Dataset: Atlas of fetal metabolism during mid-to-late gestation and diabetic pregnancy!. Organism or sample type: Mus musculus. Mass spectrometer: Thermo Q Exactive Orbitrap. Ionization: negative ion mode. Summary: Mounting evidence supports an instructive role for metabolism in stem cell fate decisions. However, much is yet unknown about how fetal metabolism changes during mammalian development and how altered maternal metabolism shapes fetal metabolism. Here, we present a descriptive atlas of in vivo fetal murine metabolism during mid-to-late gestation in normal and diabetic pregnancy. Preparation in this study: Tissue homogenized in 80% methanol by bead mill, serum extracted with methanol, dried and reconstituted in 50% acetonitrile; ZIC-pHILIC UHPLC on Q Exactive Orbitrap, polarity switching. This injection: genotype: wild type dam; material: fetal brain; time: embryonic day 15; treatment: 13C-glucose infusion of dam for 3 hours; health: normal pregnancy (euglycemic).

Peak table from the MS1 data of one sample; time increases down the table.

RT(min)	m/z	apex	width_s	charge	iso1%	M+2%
2.93	88.0468	1.5e4	61	-	-	-
2.98	162.0213	1.8e5	35	1	12	22
2.98	158.0441	6.2e4	38	-	-	-
2.98	243.1335	5.3e4	80	-	-	-
2.98	218.9993	5.0e4	38	-	-	-
2.98	197.9617	4.0e4	22	-	-	-
2.98	182.9288	3.6e4	48	-	-	-
2.98	184.9890	3.1e4	41	-	-	-
2.98	152.0446	2.4e4	41	-	-	-
2.98	263.0426	2.4e4	29	-	-	-
2.98	460.1915	1.9e4	22	-	-	-
2.98	312.1706	1.5e4	22	-	-	-
2.98	229.1430	1.4e4	25	-	-	-
2.98	169.0160	1.3e4	22	-	-	-
3.04	227.0657	1.2e5	32	1	12	-
3.04	182.9540	9.2e4	155	-	-	-
3.04	183.0287	8.8e4	19	-	-	-
3.04	252.0862	5.4e4	44	-	-	-
3.04	309.1109	5.2e4	51	-	-	-
3.04	704.3898	4.1e4	22	1	38	-
3.04	290.0616	3.5e4	32	-	-	-
3.04	397.1706	2.1e4	22	-	-	-
3.04	136.9975	1.9e4	22	-	-	-
3.04	277.1180	1.8e4	67	-	-	-
3.04	103.0268	1.8e4	48	-	-	-
3.04	204.0320	1.5e4	57	-	-	-
3.04	325.1056	1.4e4	32	-	-	-
3.09	446.1756	1.2e5	29	1	25	-
3.09	218.1384	7.5e4	13	-	-	-
3.09	254.0787	5.6e4	38	-	-	-
3.09	182.9733	3.3e4	121	-	-	-
3.09	255.0874	3.3e4	44	-	-	-
3.09	281.0879	2.7e4	38	-	-	-
3.09	166.0799	2.4e4	35	-	-	-
3.09	182.9491	2.1e4	99	-	-	-
3.09	89.0501	1.7e4	45	-	-	-
3.09	167.0445	1.5e4	38	-	-	-
3.09	136.9896	1.4e4	80	-	-	-
3.09	224.0662	1.2e4	32	-	-	-
3.14	163.0698	1.4e5	45	1	13	-
3.14	146.0803	5.2e4	45	-	-	-
3.14	162.0664	4.4e4	45	-	-	-
3.14	149.0451	4.0e4	38	-	-	-
3.14	436.1119	3.3e4	32	-	-	-
3.14	222.0756	2.7e4	51	-	-	-
3.14	86.0231	1.8e4	108	-	-	-
3.14	201.0863	1.4e4	38	-	-	-
3.20	281.0975	2.3e5	38	1	9	-
3.20	456.2327	4.5e4	35	-	-	-
3.20	182.9956	3.3e4	41	-	-	-
3.20	111.0069	3.1e4	45	-	-	-
3.20	310.1141	2.7e4	41	-	-	-
3.20	218.1445	2.5e4	26	-	-	-
3.20	259.0129	2.0e4	45	-	-	-
3.20	186.0388	1.9e4	29	-	-	-
3.20	430.1923	1.6e4	42	-	-	-
3.20	237.0535	1.6e4	22	-	-	-
3.20	226.9523	1.3e4	58	-	-	-
3.25	218.1357	8.7e4	45	-	-	-
3.25	256.0577	2.8e4	42	-	-	-
3.25	215.0457	2.7e4	159	-	-	-
3.25	218.0877	2.6e4	42	-	-	-
3.25	171.0758	2.1e4	102	-	-	-
3.25	218.0595	2.0e4	35	-	-	-
3.25	244.0984	1.9e4	48	-	-	-
3.25	256.0760	1.9e4	29	-	-	-
3.25	100.0387	1.6e4	83	-	-	-
3.25	71.0482	1.4e4	38	-	-	-
3.25	346.0475	1.4e4	32	-	-	-
3.25	236.1721	1.3e4	70	-	-	-
3.30	182.9907	9.5e4	22	-	-	-
3.30	400.0521	7.9e4	45	1	18	-
3.30	163.0165	7.5e4	29	-	-	-
3.30	218.0908	6.9e4	48	-	-	-
3.30	215.0658	6.7e4	48	1	23	19
3.30	262.0658	6.5e4	42	-	-	-
3.30	132.0107	5.9e4	35	-	-	-
3.30	298.9119	3.6e4	111	-	-	-
3.30	321.0789	3.3e4	45	-	-	-
3.30	244.1288	1.7e4	35	-	-	-
3.30	225.0863	1.4e4	70	-	-	-
3.30	320.8937	1.3e4	73	-	-	-
3.30	139.0131	1.2e4	19	-	-	-
3.36	392.0666	1.5e5	35	1	15	-
3.36	212.0006	1.4e5	22	-	-	-
3.36	322.0752	1.2e5	48	1	12	-
3.36	459.1936	4.0e4	32	-	-	-
3.36	445.1973	3.2e4	35	-	-	-
3.36	182.0445	2.8e4	35	-	-	-
3.36	219.0995	2.8e4	42	-	-	-
3.36	200.0012	2.2e4	35	-	-	-
3.36	207.0859	2.2e4	35	-	-	-
3.36	179.0333	2.2e4	38	-	-	-
3.36	399.0559	2.1e4	32	-	-	-
3.36	208.0270	2.0e4	26	-	-	-
3.36	195.0316	1.6e4	29	-	-	-
3.36	232.9232	1.5e4	67	-	-	-
3.36	136.0056	1.4e4	22	-	-	-
3.36	185.0551	1.4e4	73	-	-	-
3.41	429.1887	9.5e4	45	-	-	-
